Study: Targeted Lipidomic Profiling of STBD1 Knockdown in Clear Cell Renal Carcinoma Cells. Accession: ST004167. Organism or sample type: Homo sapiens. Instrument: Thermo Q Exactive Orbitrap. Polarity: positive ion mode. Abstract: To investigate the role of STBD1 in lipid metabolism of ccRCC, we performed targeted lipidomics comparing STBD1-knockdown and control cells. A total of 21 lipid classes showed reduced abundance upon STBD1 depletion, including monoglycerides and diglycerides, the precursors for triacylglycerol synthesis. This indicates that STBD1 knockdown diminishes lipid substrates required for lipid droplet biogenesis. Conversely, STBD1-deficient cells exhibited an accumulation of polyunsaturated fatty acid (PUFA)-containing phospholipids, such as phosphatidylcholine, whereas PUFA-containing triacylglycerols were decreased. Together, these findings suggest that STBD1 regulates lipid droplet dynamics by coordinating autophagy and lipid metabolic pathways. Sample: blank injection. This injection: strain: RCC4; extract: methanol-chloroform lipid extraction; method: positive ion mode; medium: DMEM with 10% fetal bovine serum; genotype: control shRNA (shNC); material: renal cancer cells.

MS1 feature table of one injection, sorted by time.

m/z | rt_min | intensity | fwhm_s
879.6944 | 10.22 | 2.2e4 | 11
271.1901 | 10.22 | 2.0e4 | 21
239.1639 | 10.22 | 1.8e4 | 14
371.2429 | 10.22 | 1.8e4 | 9
689.5115 | 10.25 | 1.5e5 | 8
804.5915 | 10.25 | 1.3e5 | 8
904.5619 | 10.25 | 5.7e4 | 13
684.5561 | 10.25 | 5.7e4 | 6
452.4830 | 10.25 | 5.5e4 | 8
1154.7544 | 10.25 | 5.3e4 | 6
746.6606 | 10.25 | 5.0e4 | 11
705.4859 | 10.25 | 4.6e4 | 6
972.5491 | 10.25 | 4.1e4 | 8
979.8849 | 10.25 | 3.2e4 | 21
884.5061 | 10.25 | 2.6e4 | 6
278.8931 | 10.25 | 2.6e4 | 41
644.4947 | 10.25 | 2.2e4 | 26
836.5758 | 10.28 | 3.4e5 | 11
676.5282 | 10.28 | 1.9e5 | 8
826.5444 | 10.28 | 8.0e4 | 13
755.5776 | 10.28 | 6.7e4 | 11
1132.7716 | 10.28 | 4.1e4 | 6
784.6214 | 10.28 | 3.8e4 | 30
774.0552 | 10.28 | 2.8e4 | 8
720.4904 | 10.28 | 2.4e4 | 6
725.5566 | 10.28 | 2.1e4 | 6
784.5598 | 10.30 | 2.8e5 | 16
792.5517 | 10.30 | 2.0e5 | 8
746.6765 | 10.30 | 8.5e4 | 11
862.5909 | 10.30 | 6.6e4 | 19
698.5092 | 10.30 | 5.4e4 | 6
769.0900 | 10.30 | 3.6e4 | 10
358.3679 | 10.30 | 2.8e4 | 37
886.5906 | 10.30 | 2.4e4 | 13
211.1327 | 10.30 | 2.2e4 | 17
751.4067 | 10.33 | 1.1e5 | 8
814.5337 | 10.33 | 8.9e4 | 10
872.4540 | 10.33 | 2.8e4 | 11
327.2166 | 10.33 | 2.2e4 | 13
854.5686 | 10.33 | 2.0e4 | 6
818.6038 | 10.36 | 3.7e5 | 14
561.5247 | 10.36 | 1.6e5 | 10
754.5351 | 10.36 | 1.1e5 | 11
804.4657 | 10.36 | 5.2e4 | 11
228.1957 | 10.36 | 5.0e4 | 132
629.5500 | 10.36 | 4.9e4 | 6
776.5170 | 10.36 | 4.8e4 | 10
808.4793 | 10.36 | 4.6e4 | 10
536.5772 | 10.36 | 4.3e4 | 13
729.4242 | 10.36 | 4.3e4 | 6
488.3012 | 10.36 | 2.8e4 | 38
802.5311 | 10.36 | 2.8e4 | 26
223.1328 | 10.36 | 1.8e4 | 10
758.5710 | 10.38 | 3.2e5 | 11
1123.9024 | 10.38 | 2.6e5 | 6
844.6198 | 10.38 | 2.1e5 | 14
814.4953 | 10.38 | 1.4e5 | 10
826.6323 | 10.38 | 1.4e5 | 14
480.3086 | 10.38 | 1.3e5 | 10
1454.0945 | 10.38 | 1.2e5 | 6
732.5894 | 10.38 | 1.2e5 | 11
462.2979 | 10.38 | 9.7e4 | 8
665.5339 | 10.38 | 9.4e4 | 6
339.2893 | 10.38 | 8.5e4 | 11
563.9580 | 10.38 | 8.3e4 | 6
593.6348 | 10.38 | 6.8e4 | 6
803.6639 | 10.38 | 6.4e4 | 10
804.6614 | 10.38 | 6.2e4 | 11
882.4830 | 10.38 | 5.5e4 | 11
364.2611 | 10.38 | 5.4e4 | 6
1405.0848 | 10.38 | 5.2e4 | 6
313.2372 | 10.38 | 4.6e4 | 137
591.5346 | 10.38 | 3.7e4 | 8
1542.1181 | 10.38 | 3.6e4 | 11
488.3948 | 10.38 | 3.1e4 | 40
276.1957 | 10.38 | 2.9e4 | 37
876.4643 | 10.38 | 2.7e4 | 13
372.3473 | 10.38 | 2.7e4 | 8
576.4179 | 10.38 | 2.7e4 | 19
738.6487 | 10.38 | 2.5e4 | 10
265.2526 | 10.38 | 2.0e4 | 16
443.4209 | 10.38 | 2.0e4 | 17
863.8762 | 10.38 | 2.0e4 | 10
314.2768 | 10.38 | 1.9e4 | 29
796.5238 | 10.41 | 3.5e5 | 10
864.5106 | 10.41 | 1.0e5 | 10
430.4265 | 10.41 | 6.9e4 | 6
611.5414 | 10.41 | 6.5e4 | 13
805.5843 | 10.41 | 6.0e4 | 8
780.5506 | 10.41 | 5.9e4 | 11
853.6801 | 10.41 | 5.9e4 | 6
502.3162 | 10.41 | 5.3e4 | 11
502.2937 | 10.41 | 4.9e4 | 6
392.2900 | 10.41 | 3.7e4 | 13
432.2385 | 10.41 | 3.4e4 | 19
932.4981 | 10.41 | 3.4e4 | 8
858.4923 | 10.41 | 3.4e4 | 10
516.3327 | 10.41 | 3.3e4 | 43
854.4821 | 10.41 | 3.3e4 | 10
330.2638 | 10.41 | 2.4e4 | 19
281.2109 | 10.41 | 2.2e4 | 10
649.5375 | 10.41 | 2.2e4 | 10
825.5582 | 10.41 | 2.1e4 | 10
849.6192 | 10.41 | 2.0e4 | 13
800.5579 | 10.44 | 3.4e5 | 16
822.5394 | 10.44 | 1.9e5 | 8
940.6703 | 10.44 | 1.3e5 | 6
912.6457 | 10.44 | 9.3e4 | 11
277.2161 | 10.44 | 4.6e4 | 75
888.6418 | 10.44 | 3.8e4 | 18
859.8458 | 10.44 | 3.3e4 | 6
978.8818 | 10.44 | 2.7e4 | 27
884.6137 | 10.44 | 2.4e4 | 8
213.1120 | 10.44 | 2.3e4 | 37
307.1902 | 10.44 | 2.2e4 | 8
233.1535 | 10.44 | 2.1e4 | 13
890.6638 | 10.46 | 2.4e5 | 18
750.5401 | 10.46 | 1.8e5 | 8
772.5255 | 10.46 | 1.6e5 | 10
678.5437 | 10.46 | 1.2e5 | 10
659.5977 | 10.46 | 6.9e4 | 10
428.3851 | 10.46 | 4.9e4 | 19
250.1778 | 10.46 | 4.1e4 | 40
806.6036 | 10.46 | 4.0e4 | 21
440.2164 | 10.46 | 3.4e4 | 38
220.9344 | 10.46 | 3.2e4 | 35
215.1277 | 10.46 | 3.0e4 | 41
469.3931 | 10.46 | 2.2e4 | 14
252.2322 | 10.46 | 2.0e4 | 13
437.1936 | 10.49 | 6.5e4 | 43
413.2663 | 10.49 | 6.0e4 | 42
725.5656 | 10.49 | 4.3e4 | 6
474.2854 | 10.49 | 3.4e4 | 45
840.5118 | 10.49 | 3.2e4 | 13
234.2215 | 10.49 | 2.7e4 | 10
272.9695 | 10.49 | 2.3e4 | 11
886.6304 | 10.52 | 1.8e5 | 13
636.6772 | 10.52 | 8.7e4 | 18
639.4964 | 10.52 | 6.4e4 | 6
721.5075 | 10.52 | 2.7e4 | 8
954.6173 | 10.52 | 2.6e4 | 6
589.4809 | 10.55 | 3.5e5 | 8
726.5406 | 10.55 | 2.0e5 | 13
759.6383 | 10.55 | 1.7e5 | 10
748.5224 | 10.55 | 1.4e5 | 10
992.7006 | 10.55 | 7.3e4 | 8
605.4544 | 10.55 | 7.2e4 | 8
563.5395 | 10.55 | 6.7e4 | 10
781.6225 | 10.55 | 5.8e4 | 8
518.4916 | 10.55 | 4.2e4 | 7
816.5112 | 10.55 | 4.1e4 | 6
852.5686 | 10.57 | 2.6e5 | 13
665.5091 | 10.57 | 1.1e5 | 8
842.5437 | 10.57 | 7.2e4 | 11
970.7205 | 10.57 | 6.3e4 | 7
496.5092 | 10.57 | 5.0e4 | 7
776.5557 | 10.60 | 1.9e5 | 11
665.5344 | 10.60 | 1.9e5 | 8
660.5555 | 10.60 | 5.8e4 | 6
394.3529 | 10.60 | 4.6e4 | 107
844.5416 | 10.60 | 4.4e4 | 13
674.6565 | 10.60 | 2.8e4 | 11
245.1382 | 10.60 | 2.6e4 | 21
730.5736 | 10.63 | 3.2e5 | 13
797.5890 | 10.63 | 2.6e5 | 8
846.6693 | 10.63 | 1.5e5 | 10
802.5717 | 10.63 | 1.1e5 | 10
798.0915 | 10.63 | 1.1e5 | 8
408.3686 | 10.63 | 3.2e4 | 66
328.2564 | 10.63 | 3.1e4 | 29
1598.2085 | 10.65 | 4.2e5 | 8
833.6504 | 10.65 | 2.9e5 | 10
796.5842 | 10.65 | 2.8e5 | 10
788.5562 | 10.65 | 2.6e5 | 11
758.6056 | 10.65 | 2.2e5 | 11
1576.2289 | 10.65 | 1.8e5 | 6
562.9565 | 10.65 | 1.5e5 | 10
788.7142 | 10.65 | 1.3e5 | 10
1572.1874 | 10.65 | 1.1e5 | 8
921.5892 | 10.65 | 9.5e4 | 9
1123.9020 | 10.65 | 7.4e4 | 16
1191.8975 | 10.65 | 6.8e4 | 10
226.1800 | 10.65 | 4.8e4 | 42
206.1902 | 10.65 | 3.9e4 | 37
318.3003 | 10.65 | 3.5e4 | 75
792.5529 | 10.65 | 3.5e4 | 8
227.2003 | 10.65 | 3.0e4 | 45
770.5694 | 10.68 | 3.9e5 | 8
895.5765 | 10.68 | 3.6e5 | 11
904.6020 | 10.68 | 3.3e5 | 13
946.5741 | 10.68 | 2.6e5 | 14
1624.2286 | 10.68 | 1.6e5 | 6
1204.4029 | 10.68 | 1.6e5 | 8
852.5862 | 10.68 | 1.4e5 | 10
894.5695 | 10.68 | 1.2e5 | 11
1217.9139 | 10.68 | 1.1e5 | 8
872.5681 | 10.68 | 1.0e5 | 10
1082.5509 | 10.68 | 9.5e4 | 10
916.6776 | 10.68 | 7.0e4 | 13
940.5553 | 10.68 | 6.6e4 | 14
